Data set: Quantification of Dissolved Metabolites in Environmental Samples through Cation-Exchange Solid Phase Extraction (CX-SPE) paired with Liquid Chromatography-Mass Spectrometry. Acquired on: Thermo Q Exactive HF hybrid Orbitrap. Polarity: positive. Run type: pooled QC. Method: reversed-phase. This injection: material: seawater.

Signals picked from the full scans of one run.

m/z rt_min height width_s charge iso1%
171.099 1.57 4.3e5 5 1 10
194.175 1.57 3.3e5 5 1 11
167.107 1.57 1.2e5 18 - -
131.107 1.57 9.0e4 3 - -
123.081 1.57 5.2e4 70 - -
141.091 1.58 1.4e5 10 - -
113.096 1.58 1.0e5 4 - -
173.129 1.58 4.8e4 2 - -
163.050 1.59 1.1e5 4 - -
248.186 1.59 7.3e4 10 - -
225.110 1.59 5.9e4 12 - -
141.984 1.59 5.3e4 5 - -
135.055 1.59 5.0e4 6 - -
127.075 1.60 6.4e4 2 - -
99.014 1.61 1.1e5 1 - -
185.117 1.61 4.7e4 9 - -
231.171 1.62 4.9e4 3 - -
189.076 1.62 4.9e4 8 - -
220.082 1.62 1.6e5 3 - -
136.073 1.62 1.1e5 4 - -
248.113 1.62 8.5e4 3 - -
96.081 1.62 5.4e4 4 - -
102.533 1.62 4.9e4 3 - -
110.060 1.63 2.1e5 8 - -
211.058 1.63 1.4e5 9 - -
99.014 1.63 1.0e5 3 - -
159.149 1.63 8.3e4 3 - -
138.091 1.63 7.9e4 5 - -
127.075 1.63 6.7e4 3 - -
234.134 1.63 8.2e4 11 - -
154.086 1.63 5.7e4 5 - -
143.534 1.63 5.1e4 9 - -
172.097 1.63 4.9e4 3 - -
115.089 1.63 4.5e4 4 - -
198.149 1.64 3.8e5 3 1 11
206.102 1.64 1.4e5 11 - -
226.039 1.64 9.7e4 3 - -
218.139 1.64 7.0e4 4 - -
131.534 1.64 6.6e4 3 - -
134.036 1.64 5.3e4 3 - -
268.050 1.64 4.5e4 9 - -
101.024 1.65 2.9e5 3 - -
129.055 1.65 2.0e5 3 - -
321.131 1.65 7.5e4 3 - -
198.008 1.65 6.1e4 3 - -
231.018 1.65 5.4e4 2 - -
242.011 1.65 5.1e4 2 - -
204.087 1.65 2.0e5 3 - -
235.040 1.65 5.2e4 3 - -
110.522 1.66 1.9e5 24 - -
133.086 1.66 1.8e5 4 - -
237.124 1.66 7.0e4 4 - -
102.533 1.66 4.6e4 2 - -
360.223 1.67 4.6e4 5 - -
115.076 1.67 3.9e5 4 - -
174.055 1.67 1.8e5 4 - -
351.032 1.67 4.5e4 4 - -
342.213 1.68 1.1e5 3 - -
297.155 1.68 1.1e5 3 - -
319.137 1.68 8.3e4 3 - -
217.039 1.68 4.8e4 5 - -
314.181 1.68 3.7e5 3 1 16
213.110 1.68 8.1e4 4 - -
178.108 1.68 6.8e4 3 - -
286.051 1.69 1.3e5 3 - -
236.186 1.69 6.9e4 4 - -
191.128 1.69 5.1e4 4 - -
111.044 1.69 1.6e5 4 - -
182.118 1.70 6.2e4 6 - -
112.076 1.70 2.0e5 4 - -
136.112 1.70 9.4e4 6 - -
141.983 1.71 4.7e4 2 - -
136.039 1.71 6.4e4 3 - -
102.533 1.71 5.4e4 2 - -
258.170 1.72 2.0e5 3 - -
192.138 1.72 5.3e4 5 - -
308.171 1.72 5.0e4 2 - -
190.144 1.72 4.9e4 4 - -
147.055 1.72 1.6e5 3 - -
126.972 1.73 1.1e5 234 - -
139.050 1.73 1.0e5 3 - -
99.014 1.74 1.3e5 7 - -
136.051 1.74 5.4e4 2 - -
245.136 1.74 4.8e4 7 - -
184.133 1.75 2.8e5 4 1 11
191.092 1.75 1.1e5 6 - -
141.983 1.75 4.7e4 4 - -
101.024 1.75 2.3e5 3 - -
163.039 1.75 1.5e5 4 - -
119.034 1.75 1.3e5 3 - -
236.149 1.75 8.6e4 3 - -
189.066 1.75 7.0e4 4 - -
270.065 1.75 5.5e4 3 - -
185.559 1.75 5.2e4 6 - -
243.018 1.75 5.0e4 3 - -
222.097 1.76 3.1e5 3 1 9
227.053 1.76 2.5e5 3 - -
213.074 1.76 1.6e5 3 - -
156.138 1.76 8.2e4 3 - -
261.028 1.76 7.3e4 3 - -
250.129 1.76 5.4e4 3 - -
193.144 1.76 2.6e5 6 - -
238.201 1.76 2.3e5 5 - -
205.071 1.76 1.8e5 3 - -
284.044 1.76 1.8e5 3 - -
151.531 1.76 1.4e5 3 - -
300.017 1.76 7.2e4 4 - -
210.170 1.76 6.9e4 5 - -
156.049 1.76 4.7e4 4 - -
144.541 1.76 4.5e4 3 - -
215.125 1.77 3.2e5 6 1 12
125.060 1.77 9.5e4 7 - -
91.028 1.78 1.0e5 205 - -
166.086 1.78 7.7e4 8 - -
102.533 1.78 4.6e4 5 - -
120.081 1.78 9.4e4 4 - -
110.522 1.79 1.8e5 16 - -
141.984 1.79 4.9e4 5 - -
113.060 1.80 1.7e5 8 - -
197.129 1.80 8.4e4 3 - -
154.086 1.81 1.0e5 3 - -
179.037 1.82 3.1e5 386 - -
117.103 1.82 1.5e5 5 - -
111.081 1.82 2.0e5 4 - -
138.055 1.83 2.1e5 3 - -
129.091 1.83 2.6e5 4 - -
137.076 1.83 5.4e4 3 - -
97.065 1.84 1.7e5 7 - -
374.239 1.84 7.7e4 3 - -
211.058 1.85 9.1e4 3 - -
163.050 1.86 1.5e5 3 - -
206.102 1.86 1.3e5 3 - -
234.134 1.86 1.3e5 4 - -
224.128 1.87 4.7e4 10 - -
246.170 1.88 9.6e4 3 - -
102.533 1.88 4.7e4 5 - -
183.102 1.89 1.5e5 4 - -
127.076 1.89 9.7e4 17 - -
116.107 1.90 1.4e5 6 - -
208.133 1.90 5.1e4 4 - -
172.133 1.91 8.7e4 4 - -
204.087 1.91 1.0e5 3 - -
147.055 1.91 5.5e4 4 - -
237.133 1.91 5.0e4 3 - -
167.068 1.91 4.6e4 4 - -
146.060 1.92 1.1e5 4 - -
174.113 1.92 9.4e4 3 - -
202.144 1.92 6.4e4 3 - -
213.278 1.92 5.2e4 7 - -
102.532 1.92 4.6e4 4 - -
157.086 1.93 1.5e5 5 - -
139.075 1.93 1.3e5 4 - -
223.097 1.93 7.5e4 65 - -
289.050 1.93 5.4e4 4 - -
254.160 1.93 5.3e4 3 - -
99.014 1.93 1.2e5 6 - -
144.081 1.93 5.5e4 6 - -
210.113 1.93 4.5e4 10 - -
148.523 1.94 1.2e5 4 - -
259.115 1.94 7.1e4 3 - -
149.023 1.94 2.6e5 2 - -
270.191 1.94 1.3e5 4 - -
160.031 1.94 1.2e5 6 - -
253.165 1.94 7.7e4 4 - -
298.223 1.95 7.4e4 3 - -
275.147 1.95 1.4e5 3 - -
131.118 1.95 7.5e4 5 - -
209.201 1.96 5.1e4 42 - -
159.113 1.97 3.5e5 4 1 9
227.175 1.99 1.5e5 4 - -
284.171 1.99 5.8e4 3 - -
155.070 2.00 8.5e4 4 - -
203.139 2.00 5.9e4 4 - -
190.107 2.00 5.5e4 3 - -
222.498 2.01 4.9e4 5 - -
152.071 2.01 5.7e4 5 - -
99.014 2.02 1.0e5 7 - -
167.034 2.02 5.9e4 5 - -
155.154 2.03 2.5e5 8 1 15
165.568 2.03 1.4e5 4 - -
142.552 2.03 7.1e4 4 - -
188.563 2.03 2.4e5 7 2 26
154.060 2.03 2.4e5 3 2 12
152.095 2.03 2.0e5 3 - -
274.090 2.03 8.7e4 6 - -
222.496 2.03 8.3e4 5 - -
237.075 2.03 8.2e4 87 - -
231.083 2.03 7.4e4 3 - -
317.091 2.03 6.7e4 17 - -
271.065 2.03 6.4e4 3 - -
196.550 2.03 5.6e4 14 - -
153.041 2.03 5.6e4 3 - -
355.041 2.03 5.5e4 8 - -
141.984 2.03 5.1e4 16 - -
252.046 2.03 5.0e4 61 - -
133.547 2.03 4.5e4 2 - -
255.011 2.04 3.1e5 24 - -
159.030 2.04 2.5e5 125 - -
170.105 2.04 2.3e5 3 1 17
274.122 2.04 1.8e5 112 - -
184.540 2.04 1.8e5 39 - -
232.120 2.04 1.5e5 35 - -
294.081 2.04 1.3e5 3 - -
139.092 2.04 1.1e5 3 - -
214.253 2.04 9.7e4 4 - -
123.097 2.04 8.1e4 3 - -
228.232 2.04 7.8e4 19 - -
248.051 2.04 7.2e4 151 - -
264.144 2.04 6.1e4 3 - -
132.075 2.04 6.1e4 3 - -
329.040 2.04 4.9e4 22 - -
228.105 2.04 1.4e5 8 - -
253.055 2.04 1.1e5 3 - -
213.278 2.04 6.1e4 19 - -
253.576 2.04 6.1e4 7 - -
175.535 2.04 5.7e4 15 - -
192.088 2.04 5.3e4 3 - -
190.078 2.05 1.2e5 3 - -
187.144 2.05 1.1e5 3 - -
277.098 2.05 8.2e4 10 - -
224.985 2.05 4.9e4 90 - -
109.522 2.05 4.8e4 36 - -
199.094 2.06 8.0e4 4 - -
113.096 2.06 5.3e4 5 - -
102.532 2.06 5.0e4 5 - -
101.060 2.07 1.1e5 8 - -
169.086 2.07 1.1e5 7 - -
188.563 2.08 2.5e5 9 - -
198.149 2.08 1.2e5 5 - -
213.925 2.08 1.1e5 3 - -
168.565 2.08 1.0e5 8 - -
163.050 2.09 3.6e5 3 1 9
156.041 2.09 5.8e4 12 - -
327.202 2.10 3.2e5 4 1 17
372.260 2.10 2.9e5 4 1 22
91.055 2.10 1.4e5 7 - -
105.034 2.10 9.2e4 3 - -
365.158 2.10 8.9e4 4 - -
142.123 2.11 7.9e4 10 - -
253.191 2.12 3.1e5 4 1 14
119.090 2.12 7.4e4 121 - -
511.180 2.12 7.4e4 3 - -
185.559 2.12 6.5e4 9 - -
324.093 2.12 4.7e4 3 - -
99.014 2.13 1.2e5 3 - -
299.094 2.13 1.1e5 3 - -
149.023 2.13 3.8e5 3 - -
358.207 2.17 2.9e5 4 1 21
212.165 2.17 1.1e5 5 - -
99.014 2.17 9.1e4 3 - -
363.163 2.17 7.2e4 3 - -
186.149 2.17 2.4e5 12 1 12
386.239 2.17 5.9e4 3 - -
309.057 2.18 1.1e5 5 - -
170.118 2.18 6.0e4 5 - -
214.906 2.20 5.5e4 20 - -
120.045 2.21 5.7e4 4 - -
210.149 2.21 5.1e4 4 - -
149.023 2.21 3.1e5 2 - -
102.533 2.21 4.9e4 6 - -
249.158 2.22 2.6e5 5 1 14
272.233 2.22 2.3e5 5 1 18
208.133 2.22 5.3e4 12 - -
209.165 2.22 5.2e4 4 - -
141.983 2.24 5.6e4 3 - -
162.058 2.24 4.9e4 3 - -
199.997 2.24 7.4e4 155 - -
133.139 2.25 1.5e5 4 - -
158.118 2.25 4.5e4 22 - -
188.563 2.26 1.8e5 8 - -
99.014 2.26 1.1e5 3 - -
222.499 2.26 6.8e4 7 - -
126.092 2.26 6.6e4 5 - -
109.102 2.27 1.1e5 7 - -
170.958 2.28 4.6e4 70 - -
102.533 2.28 4.5e4 3 - -
141.984 2.29 5.4e4 2 - -
156.102 2.29 5.7e4 5 - -
127.075 2.29 4.7e4 2 - -
174.113 2.30 6.5e4 3 - -
99.014 2.32 1.0e5 5 - -
149.023 2.34 2.6e5 4 - -
174.055 2.35 1.9e5 4 1 12
198.149 2.35 8.2e4 12 - -
127.075 2.35 6.1e4 5 - -
151.092 2.36 2.8e5 4 1 16
197.097 2.36 2.3e5 4 1 22
99.014 2.37 1.1e5 2 - -
179.086 2.37 7.4e4 4 - -
102.533 2.37 4.6e4 2 - -
188.563 2.37 1.7e5 6 2 17
418.265 2.40 9.1e4 3 - -
102.533 2.40 4.5e4 3 - -
110.522 2.41 1.8e5 55 - -
124.076 2.41 1.7e5 6 - -
115.964 2.41 1.3e5 13 - -
276.144 2.42 4.6e4 4 - -
149.023 2.43 2.4e5 3 - -
182.118 2.43 6.3e4 3 - -
102.533 2.46 4.8e4 2 - -
217.107 2.46 4.6e4 3 - -
181.034 2.47 1.1e5 343 - -
186.149 2.47 1.0e5 5 - -
115.076 2.47 8.1e4 7 - -
222.501 2.47 5.0e4 2 - -
141.984 2.47 4.6e4 6 - -
217.107 2.48 5.9e4 3 - -
102.533 2.48 4.7e4 2 - -
222.499 2.48 6.4e4 13 - -
99.014 2.49 1.0e5 7 - -
115.964 2.50 1.3e5 5 - -
149.023 2.51 2.3e5 5 - -
127.076 2.51 1.1e5 11 - -
102.533 2.51 6.0e4 2 - -
187.144 2.53 7.3e4 4 - -
167.056 2.58 1.7e5 4 - -
314.218 2.58 7.4e4 5 - -
147.055 2.58 6.9e4 6 - -
149.045 2.59 1.1e5 4 - -
319.173 2.59 5.1e4 5 - -
149.023 2.59 2.0e5 2 - -
194.154 2.59 8.6e4 3 - -
190.072 2.59 6.6e4 4 - -
188.564 2.60 1.8e5 3 - -
99.014 2.60 1.1e5 5 - -
102.533 2.60 5.4e4 2 - -
181.086 2.60 4.5e4 10 - -
174.113 2.62 3.8e5 5 1 9
129.091 2.62 6.5e4 13 - -
126.092 2.63 1.4e5 5 - -
145.134 2.64 9.4e4 5 - -
123.117 2.64 8.6e4 5 - -
174.055 2.64 6.5e4 4 - -
324.129 2.64 5.0e4 3 - -
99.014 2.65 9.8e4 1 - -
148.977 2.65 2.2e5 67 - -
127.021 2.65 1.1e5 5 - -
263.926 2.65 5.9e4 150 - -
149.035 2.66 1.2e5 373 - -
222.500 2.67 7.0e4 19 - -
175.050 2.68 9.0e4 162 - -
130.967 2.69 1.4e5 34 - -
149.023 2.69 2.3e5 7 - -
141.984 2.70 5.0e4 12 - -
102.533 2.70 4.7e4 2 - -
99.014 2.70 1.1e5 7 - -
172.133 2.70 6.2e4 7 - -
180.102 2.70 4.7e4 7 - -
198.149 2.71 7.0e4 7 - -
130.017 2.71 5.4e4 118 - -
109.065 2.75 8.6e4 5 - -
169.086 2.75 1.1e5 7 - -
102.533 2.75 5.8e4 5 - -
111.081 2.76 9.9e4 6 - -
115.964 2.78 1.3e5 49 - -
416.286 2.79 1.5e5 5 - -
154.123 2.80 7.5e4 26 - -
393.210 2.81 4.1e5 6 - -
149.023 2.81 2.1e5 5 - -
371.228 2.81 1.3e5 4 1 22
409.184 2.81 4.6e4 6 - -
213.925 2.81 6.7e4 4 3 36
127.076 2.82 1.1e5 10 - -
99.014 2.82 1.1e5 3 - -
226.090 2.83 2.7e5 6 1 11
102.533 2.83 5.3e4 5 - -
394.213 2.83 7.9e4 6 - -
158.096 2.83 5.6e4 7 - -
162.055 2.83 4.6e4 4 - -
185.137 2.84 9.2e4 4 - -
133.968 2.85 7.1e4 131 - -
111.044 2.89 7.1e4 5 - -
402.234 2.89 1.6e5 4 1 22
186.149 2.89 9.8e4 5 - -
149.023 2.90 2.0e5 2 - -
171.102 2.90 9.3e4 13 - -
99.014 2.91 1.0e5 8 - -
102.532 2.91 4.5e4 5 - -
147.055 2.92 2.7e5 6 1 9
128.107 2.93 3.2e5 7 - -
213.278 2.93 5.2e4 24 - -
214.906 2.93 5.1e4 25 - -
102.533 2.94 5.6e4 6 - -
188.128 2.94 5.4e4 7 - -
136.039 2.94 4.7e4 6 - -
153.091 2.94 1.2e5 13 - -
169.122 2.94 5.8e4 13 - -
251.201 2.95 7.1e4 4 - -
182.106 2.95 9.7e4 3 - -
347.241 2.95 6.4e4 3 - -
202.016 2.95 6.0e4 4 - -
131.064 2.95 5.7e4 3 - -
228.098 2.95 5.6e4 3 - -
262.238 2.95 5.2e4 5 - -
288.112 2.95 4.8e4 4 - -
130.562 2.96 4.2e5 5 - -
142.070 2.96 4.1e5 4 - -
233.097 2.96 1.4e5 4 - -
201.089 2.96 1.3e5 4 - -
119.054 2.96 1.1e5 4 - -
